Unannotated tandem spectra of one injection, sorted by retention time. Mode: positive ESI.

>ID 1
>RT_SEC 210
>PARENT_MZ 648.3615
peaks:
89.0585=9
102.0683=3
133.0870=9
165.0597=3
166.0919=3
177.1107=10
188.1032=5
207.0044=3
297.1200=3
306.6685=3
329.6876=3
335.1573=3
349.2057=3
423.2336=3
637.3696=22
637.8491=4
638.8901=3
645.3413=6
645.8843=30
646.3813=17
646.8505=5
648.3643=100
END

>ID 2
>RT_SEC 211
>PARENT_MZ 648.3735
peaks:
80.0533=17
89.0607=100
124.0785=18
133.0871=77
144.0769=18
155.1002=38
177.1120=77
188.1121=17
199.1252=19
210.1216=26
221.1326=43
252.1557=13
265.1681=16
276.1541=25
325.1382=17
351.2058=16
416.2620=15
637.3666=29
645.3511=19
645.8810=62
646.3550=34
646.3853=37
END

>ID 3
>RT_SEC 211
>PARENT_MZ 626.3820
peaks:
89.0610=7
102.0666=4
133.0854=10
177.1111=10
184.0740=8
204.9785=3
243.1584=3
243.9383=6
245.9316=3
246.9231=4
247.9321=3
292.9442=3
331.9526=3
333.9584=3
394.9764=6
476.9964=5
541.0136=9
622.0354=11
623.0295=100
623.1106=5
623.3406=8
624.0346=31
END

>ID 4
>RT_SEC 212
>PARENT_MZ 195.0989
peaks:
95.0834=5
109.0536=6
112.1116=5
115.0069=5
133.0878=8
135.0456=12
136.0450=5
145.0419=6
169.0587=10
174.1679=7
177.0684=7
183.0773=7
184.1682=7
195.1025=100
END

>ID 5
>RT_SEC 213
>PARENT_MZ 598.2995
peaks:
125.0007=6
184.0742=87
185.0783=6
595.3630=21
596.3532=7
598.2982=100
END

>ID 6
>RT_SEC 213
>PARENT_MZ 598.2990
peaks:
124.9994=4
133.0871=3
177.1145=3
184.0732=74
185.0733=4
292.1490=2
595.3610=14
596.3267=5
596.3647=7
598.2989=100
END

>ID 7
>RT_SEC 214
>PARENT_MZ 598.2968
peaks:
89.0585=4
133.0880=6
137.0598=3
173.1251=3
184.0728=100
185.0752=4
299.0840=4
595.2521=6
595.3115=7
595.3668=19
596.3436=11
596.3587=12
598.2976=75
END

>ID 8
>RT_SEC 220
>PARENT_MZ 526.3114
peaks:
89.0584=83
117.0925=29
133.0859=100
166.0919=69
173.0986=32
188.1028=31
215.0567=29
217.0370=45
221.1389=60
223.1360=34
235.8001=69
260.1641=41
263.1406=36
276.1669=33
321.1626=55
367.1715=36
455.2237=35
521.2963=30
523.2141=39
523.2787=32
523.3108=33
524.3079=70
END

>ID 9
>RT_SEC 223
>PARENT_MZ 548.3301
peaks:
89.0600=96
102.0674=27
124.0806=18
133.0872=100
144.0746=22
146.0910=39
155.1055=21
166.0610=16
166.0919=24
175.1006=16
177.1109=57
221.1377=40
243.1538=14
251.1637=19
261.1502=22
309.1888=15
433.2475=15
435.2108=15
529.2476=16
545.2166=22
545.3174=20
546.3345=15
END

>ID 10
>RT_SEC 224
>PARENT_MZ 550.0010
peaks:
80.0531=21
87.0458=21
89.0608=51
102.0669=35
124.0805=23
131.0692=7
133.0858=100
134.0875=8
142.0918=11
144.0747=7
155.1016=43
166.0895=10
168.1078=19
177.1110=53
188.0987=10
221.1377=14
251.1298=8
265.1612=15
323.1772=8
529.2744=8
547.2927=23
548.2865=10
END

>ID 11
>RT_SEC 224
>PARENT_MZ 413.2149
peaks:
99.0437=11
102.0736=10
125.0939=12
133.0628=8
133.0888=9
149.0967=9
155.1054=12
156.1061=11
194.1296=11
231.0813=8
235.0729=8
246.1250=9
284.0941=9
296.1129=8
306.1415=8
325.6803=8
331.2016=8
344.1317=8
385.6986=11
411.1969=18
411.2318=15
413.2132=100
END

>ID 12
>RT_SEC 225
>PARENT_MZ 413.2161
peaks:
101.0583=10
123.0785=7
125.1010=6
135.0803=9
149.0931=7
159.0727=8
176.0754=6
203.7613=6
207.1366=8
211.0981=10
227.1302=9
301.0966=7
321.8730=7
333.1243=7
370.0979=6
393.2648=9
395.1510=6
397.2736=6
399.1942=9
411.1900=7
411.2281=6
413.2128=100
END

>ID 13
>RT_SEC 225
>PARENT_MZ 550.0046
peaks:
89.0614=35
102.0677=44
109.0659=30
124.0789=33
131.0708=25
133.0851=100
146.0911=31
155.0974=41
168.1038=22
177.1114=57
191.1035=25
199.1233=33
221.1413=28
243.1490=40
249.1337=25
301.1008=25
311.0594=23
325.1953=29
335.1878=23
437.2351=23
547.2849=58
548.2679=30
END

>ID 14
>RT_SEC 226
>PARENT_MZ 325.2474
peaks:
109.0661=11
121.1051=17
135.1194=12
145.1015=17
149.1345=17
171.1174=15
173.0935=17
178.1248=12
206.1246=17
237.1701=15
245.1887=18
255.1717=21
259.1657=12
273.1856=43
274.1898=21
290.2080=47
291.1971=28
308.2254=22
309.1682=11
323.1435=15
323.1798=31
325.2457=100
END

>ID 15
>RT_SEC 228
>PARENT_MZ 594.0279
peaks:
89.0605=44
124.0833=42
133.0866=100
146.0980=21
155.0966=45
165.0541=17
166.0922=23
167.0682=18
168.1077=28
177.1138=27
178.1183=24
184.0751=21
199.1281=26
212.1363=31
221.1390=55
243.1549=18
263.0799=21
323.1452=19
402.2152=24
427.7169=18
591.3133=81
592.3177=33
END

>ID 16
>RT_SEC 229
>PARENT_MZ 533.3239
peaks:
89.0603=35
102.0796=38
111.0744=34
133.0873=100
144.0764=43
151.0883=45
163.1150=43
165.0672=41
177.1128=46
195.1151=34
207.1011=40
275.1371=38
293.1737=39
419.2022=34
477.2404=35
513.2752=60
529.7955=45
530.2968=35
530.3780=34
531.2104=38
531.2511=48
531.3201=70
END

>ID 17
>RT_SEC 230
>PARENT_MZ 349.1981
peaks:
99.0436=9
103.0757=4
108.0922=3
131.0831=3
150.0939=4
153.0533=3
165.0883=3
171.1110=5
193.0905=3
195.0807=4
213.1557=4
228.0744=3
257.1890=5
265.1997=4
305.2348=4
311.2322=4
326.0856=4
329.2349=5
339.1125=4
347.1544=6
347.1913=5
349.2014=100
END

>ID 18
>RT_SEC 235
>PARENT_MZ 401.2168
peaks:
111.0812=12
121.0714=8
131.0867=8
133.9620=8
149.0975=10
167.0642=11
171.0994=25
189.1122=9
209.1274=9
213.1108=25
227.1276=15
235.0878=11
264.1216=9
273.0800=9
293.2146=12
316.1462=9
324.6670=11
365.2828=12
376.1199=9
382.2361=10
383.2025=13
401.2189=100
END

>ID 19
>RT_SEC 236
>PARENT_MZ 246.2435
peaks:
79.0517=5
105.0320=6
106.0871=12
108.0566=4
121.0972=5
144.0945=5
149.0582=5
187.0103=4
187.0432=4
187.1453=5
189.1042=4
191.1374=4
199.0700=4
202.0696=4
207.0296=4
209.9896=3
213.1080=4
217.0734=7
227.1276=5
227.1884=5
229.0950=3
246.2441=100
END

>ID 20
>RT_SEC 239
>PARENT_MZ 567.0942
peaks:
89.0604=91
117.0926=21
124.0835=42
133.0868=99
144.0780=16
146.0939=29
155.0997=66
177.1115=60
178.1172=17
188.1018=23
199.1250=25
211.0635=18
221.1376=41
265.1673=24
309.1716=16
325.1576=18
327.1699=18
523.2852=17
547.3569=17
564.3618=34
565.3113=66
565.3750=100
END

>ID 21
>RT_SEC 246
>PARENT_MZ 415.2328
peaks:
83.0864=8
87.0629=7
125.0961=20
145.0986=9
166.0974=8
176.0817=6
177.1333=5
185.0475=6
189.1105=7
203.0868=5
252.1181=7
267.1649=5
273.1215=8
297.1871=7
331.1240=5
343.1659=6
368.7032=8
379.2513=10
398.6904=6
411.1665=7
413.1948=9
415.2361=100
END

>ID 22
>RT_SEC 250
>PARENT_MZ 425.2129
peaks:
121.0635=8
135.1083=11
139.1160=14
145.0987=10
173.0860=9
207.1342=8
208.1112=8
219.1064=8
220.0823=9
230.1298=9
251.1345=8
285.0153=11
287.0222=14
319.1189=8
339.1303=8
350.2242=9
389.2422=9
409.2639=11
423.1295=25
423.2015=23
423.2421=25
425.2191=100
END

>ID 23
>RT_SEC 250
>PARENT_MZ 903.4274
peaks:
229.0728=5
231.0463=6
245.0718=15
283.0870=9
301.0927=21
335.0870=5
355.1335=5
444.1464=6
455.2232=18
456.2285=6
467.1627=7
467.2476=8
471.1924=100
472.1967=21
475.1840=6
475.2271=5
477.2254=7
638.3120=5
897.0810=6
899.4759=8
901.5150=6
901.5524=5
END

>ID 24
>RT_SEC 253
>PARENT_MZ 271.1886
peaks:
109.0998=7
112.0656=3
121.0967=6
153.0721=6
165.0074=3
177.0443=4
195.1433=6
199.1098=6
213.0446=5
225.0855=4
233.0225=6
235.1713=5
236.0840=3
263.1698=4
271.1878=100
END

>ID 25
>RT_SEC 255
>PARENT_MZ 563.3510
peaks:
89.0597=24
109.0627=13
133.0812=35
141.0902=16
146.0900=23
165.0876=21
186.0946=16
208.1259=16
221.1173=22
234.1725=19
237.0928=15
249.1418=15
321.1674=16
388.6864=15
513.5544=19
545.2830=14
545.3453=22
552.7921=15
560.2941=19
561.2980=25
561.3364=100
563.3538=99
END

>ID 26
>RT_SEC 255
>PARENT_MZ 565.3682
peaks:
123.0493=11
137.0574=13
175.0692=8
191.1106=10
199.1463=12
205.1612=10
227.1237=9
265.1611=23
283.1749=9
337.1990=8
347.1865=11
366.2058=9
387.2359=9
414.2427=9
465.2477=13
467.2155=9
547.3318=11
562.3080=12
562.3438=30
563.2794=35
563.3535=100
565.3635=57
END

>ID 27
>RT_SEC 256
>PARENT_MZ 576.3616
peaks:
86.0707=39
125.0958=39
133.0863=100
161.1151=39
177.1088=64
193.0882=36
213.1103=56
245.1375=37
267.1640=40
303.1243=33
321.1954=42
322.1751=35
325.1462=63
407.4601=35
415.2347=34
499.2625=35
557.3206=35
573.3058=68
573.3630=86
574.3091=62
574.3511=65
576.3554=54
END

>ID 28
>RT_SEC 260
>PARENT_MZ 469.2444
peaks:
89.0555=12
109.0644=13
115.0774=8
139.0788=9
143.1105=7
167.1026=7
191.7714=8
251.1782=9
311.1676=7
317.1752=8
370.1927=10
389.1785=11
418.0355=7
449.2609=12
451.2721=8
455.2681=8
466.2553=9
466.2906=8
467.2265=35
467.2575=40
467.3033=15
469.2433=100
END

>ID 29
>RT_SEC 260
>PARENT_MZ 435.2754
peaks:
169.0172=4
181.0837=4
189.1137=5
205.1207=5
217.0862=5
230.2011=5
249.1476=5
263.1931=5
268.1547=8
323.2081=4
355.6791=5
367.1810=4
375.1905=4
377.1929=5
415.2245=5
417.2098=6
417.2591=4
418.1402=4
418.2619=4
426.7630=4
433.2566=32
435.2693=100
END

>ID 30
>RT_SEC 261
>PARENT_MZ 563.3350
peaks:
89.0617=23
95.0869=20
125.0968=26
149.0935=30
170.0555=21
177.1114=24
199.0976=40
233.1131=21
252.1964=20
345.1937=20
353.0637=22
358.9904=21
365.1434=21
403.2289=21
445.2663=20
505.3044=39
510.2792=26
527.3279=27
560.3087=49
561.2643=42
561.3116=82
561.3396=100
END

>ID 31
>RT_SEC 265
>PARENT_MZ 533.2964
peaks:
89.0594=57
99.0440=48
99.0771=51
121.1108=39
143.0691=39
167.0706=46
199.0993=40
227.1315=71
231.1201=40
250.1460=46
267.0985=39
297.1522=52
309.2038=60
341.1967=57
345.2045=39
355.2968=49
373.2252=48
478.2000=42
478.3308=45
490.5365=41
504.3120=41
531.3002=100
END

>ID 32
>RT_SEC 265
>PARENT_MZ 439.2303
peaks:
95.0883=5
129.0564=6
139.1119=6
163.0643=5
179.0616=7
187.1127=7
207.1438=8
224.0286=5
232.1027=5
249.1175=6
249.1455=9
251.1184=6
268.1079=8
298.1271=6
351.2570=5
359.2232=6
375.2603=5
391.1921=6
397.1121=9
423.1223=9
437.2863=15
439.2282=100
END

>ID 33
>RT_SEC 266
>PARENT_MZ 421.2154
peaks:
133.0852=11
149.1338=9
171.1016=12
172.0518=11
207.1339=10
217.0345=9
217.1215=12
217.1543=13
233.1076=24
251.1426=14
283.1249=9
303.1916=9
319.1454=12
349.1552=10
364.2447=10
385.2728=17
391.6521=10
402.6881=12
405.1887=10
419.2373=34
419.2726=24
421.2197=100
END

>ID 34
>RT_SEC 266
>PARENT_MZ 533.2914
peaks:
89.0615=35
127.0689=29
147.1148=37
165.0782=29
166.9954=28
167.1044=30
227.1258=31
231.1199=30
245.1367=27
251.1379=27
327.1942=28
373.2151=28
401.2258=30
457.0240=29
475.2677=44
475.8788=28
477.2861=34
515.3087=40
530.3193=54
531.2586=47
531.2824=48
531.3281=100
END

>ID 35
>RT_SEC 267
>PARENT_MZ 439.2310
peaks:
87.0609=9
94.0623=9
133.0869=14
139.1095=17
146.0649=7
159.0357=7
172.0251=10
172.0704=7
175.1289=8
233.1391=14
264.1573=19
264.1956=8
278.0547=8
285.0325=10
312.1274=16
339.0321=9
347.1093=9
351.1890=8
367.1364=9
436.2767=31
437.2283=29
439.2306=100
END

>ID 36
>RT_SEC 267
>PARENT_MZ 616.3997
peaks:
89.0602=34
204.9719=35
213.1397=32
227.9298=31
229.9212=41
243.9456=42
245.9356=67
247.9295=57
266.9301=33
267.9413=50
269.9329=33
288.9319=30
289.9449=45
290.9247=34
329.9602=41
331.9623=31
351.9575=40
475.9935=35
477.9880=36
540.0096=100
558.0292=56
613.3182=82
END

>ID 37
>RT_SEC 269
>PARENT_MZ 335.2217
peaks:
107.0867=10
121.0664=5
131.0888=5
133.0846=8
135.0165=10
163.1535=9
167.1122=7
171.0642=6
179.1021=6
196.1162=7
215.1687=8
237.1244=7
239.1372=6
248.1149=5
249.0487=6
268.1480=7
277.1828=6
287.2022=7
317.2122=11
333.1747=13
333.2043=12
335.2184=100
END

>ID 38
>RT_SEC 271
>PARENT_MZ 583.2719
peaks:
89.0590=10
99.0826=12
146.0951=9
197.0777=13
212.1086=9
219.1190=8
232.1289=9
288.1300=9
323.2166=8
344.1913=9
393.2281=12
409.1815=14
411.1963=11
423.1988=17
523.3290=10
545.2806=9
561.0314=8
579.8401=15
580.3531=37
581.2963=32
581.3549=26
583.2744=100
END

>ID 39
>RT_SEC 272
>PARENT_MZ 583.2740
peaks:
89.0603=9
115.0760=8
133.0887=14
177.1120=12
189.1124=7
207.0536=7
221.1418=10
327.1945=7
329.1466=7
363.2364=7
395.1718=10
411.1837=7
429.2464=7
528.3019=8
549.2950=7
563.3207=8
580.0249=7
580.3137=9
580.3517=18
581.2977=28
581.3792=9
583.2704=100
END

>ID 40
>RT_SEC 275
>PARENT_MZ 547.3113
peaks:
83.0872=44
87.0449=66
101.0599=41
123.0825=48
125.0575=47
131.0831=38
133.0865=52
171.1030=43
175.0998=39
213.1142=86
227.1291=62
245.1403=46
360.2118=38
373.2281=44
401.2168=74
527.2962=44
529.3019=100
531.3130=41
544.3295=43
545.2701=74
545.3195=67
545.3580=80
END

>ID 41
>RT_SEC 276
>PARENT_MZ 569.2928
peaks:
89.0613=3
131.0685=4
133.0863=6
177.1147=4
225.1041=4
227.2086=3
245.1376=3
351.1772=3
381.1913=6
382.1987=7
395.2008=4
402.2694=3
409.1927=5
409.2193=6
412.9691=3
415.2534=6
423.1942=5
445.2677=3
566.2761=4
566.3687=7
567.3043=10
569.2933=100
END

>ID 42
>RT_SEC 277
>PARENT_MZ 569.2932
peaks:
89.0600=13
101.0626=10
111.0820=4
113.0611=5
117.0904=7
125.0952=4
139.0775=7
184.0747=5
197.1297=4
223.1182=5
225.1113=4
276.1381=4
350.8987=5
381.1855=8
438.2215=5
553.3172=4
566.2939=7
566.3366=9
566.3682=8
566.4666=5
567.3120=12
569.2922=100
END

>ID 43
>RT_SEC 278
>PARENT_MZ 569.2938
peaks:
80.0572=8
133.0859=12
163.1164=6
177.1199=9
184.0755=11
227.1261=8
266.1505=6
351.2202=8
381.1894=10
401.2275=6
407.2270=10
408.0938=7
409.2135=7
410.1919=8
549.3073=7
552.3230=8
566.3073=18
566.3752=10
567.2826=22
567.3160=20
567.3650=9
569.2914=100
END

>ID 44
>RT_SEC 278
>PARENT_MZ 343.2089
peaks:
111.0760=6
135.0816=9
148.1180=11
173.1183=7
236.1301=7
237.1542=7
240.2493=7
250.1726=6
254.0655=7
272.1116=6
275.1285=6
281.2214=6
282.0651=8
299.2394=9
309.2051=11
310.1195=7
314.1639=12
328.1793=16
329.1873=12
330.1852=9
341.3079=29
343.2054=100
END

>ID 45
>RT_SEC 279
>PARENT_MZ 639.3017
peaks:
79.0541=12
89.0605=22
111.0741=17
129.0521=13
131.0708=12
133.0847=24
173.1144=10
180.1511=11
232.1304=10
307.1927=12
346.2264=11
356.1224=16
425.2646=11
437.2123=11
457.3301=12
630.3255=11
630.5426=11
636.3409=10
636.3926=23
637.3132=29
637.3770=30
639.2944=100
END

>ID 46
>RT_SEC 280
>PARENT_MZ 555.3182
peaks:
87.0632=9
89.0579=15
97.1031=10
153.0997=9
177.1146=12
183.1013=9
197.0862=7
227.1338=10
247.0933=8
249.1842=13
251.1235=9
329.1912=8
367.2207=7
381.2288=12
460.2744=8
541.3130=9
552.2762=8
552.3270=10
553.2647=15
553.2966=18
553.3317=12
555.3152=100
END

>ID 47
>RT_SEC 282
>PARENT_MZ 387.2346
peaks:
83.0109=8
97.0682=11
99.0772=14
165.0891=7
169.1241=9
175.0278=8
181.0906=7
193.1489=7
201.0847=8
227.1137=9
239.0412=8
246.1440=7
249.0659=7
263.0814=9
268.0822=9
290.0804=8
310.9198=8
335.1968=7
344.1478=7
372.2958=7
385.2457=12
387.2345=100
END

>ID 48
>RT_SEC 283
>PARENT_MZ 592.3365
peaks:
80.0546=62
85.0312=36
199.0914=33
213.1104=44
227.1289=57
245.1351=47
305.1645=36
323.2024=45
345.1812=35
351.1812=47
369.1875=39
387.1958=52
403.2666=34
415.2264=63
439.2661=38
519.2929=37
557.2819=100
557.3301=44
575.3218=47
589.2841=74
589.3387=52
592.3433=37
END

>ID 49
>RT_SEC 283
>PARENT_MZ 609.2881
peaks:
81.0703=6
87.0420=7
89.0617=11
123.0424=10
150.0644=9
184.0683=6
191.1298=11
206.1259=7
227.1326=9
245.0670=7
307.1868=9
315.2039=7
333.1843=7
404.1130=7
423.1977=16
435.2165=8
506.2744=8
595.6494=7
605.6095=7
607.3059=13
607.3488=18
609.2902=100
END

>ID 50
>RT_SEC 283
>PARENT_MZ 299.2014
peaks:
81.0709=10
115.0570=11
131.0763=9
139.1164=10
143.0876=11
145.1013=21
146.1063=11
147.1143=11
155.0891=13
169.0600=10
171.1173=10
183.1033=17
183.1209=14
188.0650=9
197.1344=21
209.1212=14
211.1445=17
236.1390=10
239.1175=9
280.2005=11
297.2027=16
299.2019=100
END

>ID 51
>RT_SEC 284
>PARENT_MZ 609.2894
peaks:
115.0768=5
124.0811=10
165.0647=6
177.1170=6
183.1015=9
197.1515=6
202.1082=6
227.1346=6
245.0810=5
252.0771=6
267.1555=8
421.1874=6
423.2101=5
498.2710=7
562.6487=5
606.3412=6
606.4077=8
607.2671=5
607.3279=13
607.3746=8
607.4296=5
609.2884=100
END

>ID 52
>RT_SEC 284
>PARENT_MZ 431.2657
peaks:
111.0434=10
133.0640=100
167.0140=9
171.0199=9
187.1502=10
201.1405=9
211.1389=10
214.0500=10
222.1590=9
241.1403=10
267.1288=10
279.1534=10
292.1331=9
297.1323=43
297.2153=9
317.1429=11
393.1797=9
394.3130=9
411.2732=12
413.2758=10
429.2193=16
429.2601=20
END

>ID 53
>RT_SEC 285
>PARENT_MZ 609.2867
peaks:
83.0505=5
89.0576=7
115.0741=5
117.0925=9
133.0858=8
140.0939=5
177.1116=8
199.1266=11
209.0791=8
217.1440=5
280.1233=5
291.1158=4
315.2206=4
419.2408=6
435.2106=6
573.3065=5
605.3392=5
606.3301=9
606.4037=6
607.3444=25
607.4147=5
609.2876=100
END

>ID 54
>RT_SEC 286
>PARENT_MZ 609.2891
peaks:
89.0605=8
95.0473=6
95.0830=10
117.0902=8
133.0834=18
213.1108=7
227.1271=10
263.0813=7
307.2230=7
421.1799=12
423.2358=8
425.2510=8
428.2364=6
587.3547=7
588.3500=6
591.2854=6
606.3090=9
606.3620=9
606.4072=7
607.2780=22
607.3361=18
609.2857=100
END

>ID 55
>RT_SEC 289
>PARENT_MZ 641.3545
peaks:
83.0526=46
89.0676=36
93.0734=34
99.0798=45
133.0867=100
147.0439=44
173.1163=45
191.1364=40
275.2005=32
335.1438=35
389.1983=38
437.2483=32
453.2482=31
454.2443=40
471.2352=35
481.2439=35
487.2837=47
567.2819=43
625.3572=48
637.3893=48
638.3735=41
639.3282=99
END

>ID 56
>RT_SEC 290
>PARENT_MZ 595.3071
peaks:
89.0577=12
115.0738=11
133.0866=11
155.1040=10
167.1116=5
177.1121=7
178.1158=5
209.0816=6
231.1162=6
249.1600=6
293.1987=6
360.2138=6
397.2152=6
435.2003=11
455.2857=8
539.3134=5
558.3303=5
592.3126=8
592.3381=7
592.4037=7
593.3334=29
595.3135=100
END

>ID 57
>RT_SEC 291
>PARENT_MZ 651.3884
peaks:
123.0373=9
123.0860=8
133.0836=23
155.1083=8
174.1270=7
177.1096=17
211.0963=12
227.1233=7
231.1033=9
264.1584=9
317.1719=10
329.8644=7
333.1959=9
401.2513=10
494.3042=8
495.2120=8
612.3082=8
635.3748=9
648.3621=11
649.3090=16
649.3796=21
651.3902=100
END

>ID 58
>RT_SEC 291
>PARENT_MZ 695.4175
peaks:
89.0604=14
127.0741=7
146.0926=7
153.0870=9
173.1169=8
177.1115=9
189.1175=8
211.1371=7
275.1841=8
279.1753=8
321.1317=8
403.2280=8
409.1617=7
453.2590=7
689.0092=8
691.4442=8
692.3593=8
692.4047=14
693.3408=16
693.3953=13
693.4423=14
695.4177=100
END

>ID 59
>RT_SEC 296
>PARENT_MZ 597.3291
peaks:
87.0439=18
89.0614=15
104.0805=11
109.0596=9
123.0371=8
123.0819=8
131.1030=13
133.0920=8
173.1039=9
177.1103=8
189.1131=9
227.1272=20
413.2132=13
419.2074=8
495.2753=8
565.3062=10
583.3076=19
584.6044=8
594.3308=16
594.3713=11
595.3469=46
597.3262=100
END

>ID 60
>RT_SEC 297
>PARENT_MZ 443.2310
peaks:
88.0521=5
119.0864=5
170.1284=7
179.1412=6
211.1142=5
223.1495=7
259.0887=5
263.0819=7
275.2031=5
295.1606=6
312.1299=8
337.8362=5
341.1198=6
341.2199=5
399.1665=25
400.1776=8
413.1862=7
423.2651=5
424.2177=6
441.2538=13
441.3162=5
443.2364=100
END

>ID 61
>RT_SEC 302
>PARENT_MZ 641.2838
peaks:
107.0532=7
125.0968=7
133.0853=18
177.1089=6
227.0593=9
227.1289=33
245.0713=6
263.0794=27
279.1993=6
301.0972=11
415.1848=13
434.1773=8
437.1920=12
453.1822=40
454.1837=8
471.1942=19
471.3240=10
638.3745=13
638.8795=11
639.2933=12
639.3402=10
641.2848=100
END

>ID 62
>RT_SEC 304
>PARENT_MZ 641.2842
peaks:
89.0598=17
133.0867=13
173.1111=8
213.1127=8
227.0614=9
227.1258=50
233.0804=7
245.0706=25
257.1364=8
263.0843=36
335.2106=9
383.2074=10
415.1664=8
437.1902=8
453.1800=37
454.1837=18
471.1827=16
472.1929=12
638.3954=8
639.3387=18
639.4022=7
641.2847=100
END

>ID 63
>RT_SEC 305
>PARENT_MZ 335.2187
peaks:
85.0675=9
100.1099=8
119.0830=6
123.1164=7
149.0470=6
173.0943=7
187.0997=9
195.0997=6
213.0038=7
220.9728=7
235.0744=9
236.1086=8
241.1057=9
243.1195=10
243.2063=6
263.0975=6
294.2372=6
295.1365=6
298.1512=8
301.2234=17
317.2108=6
335.2213=100
END
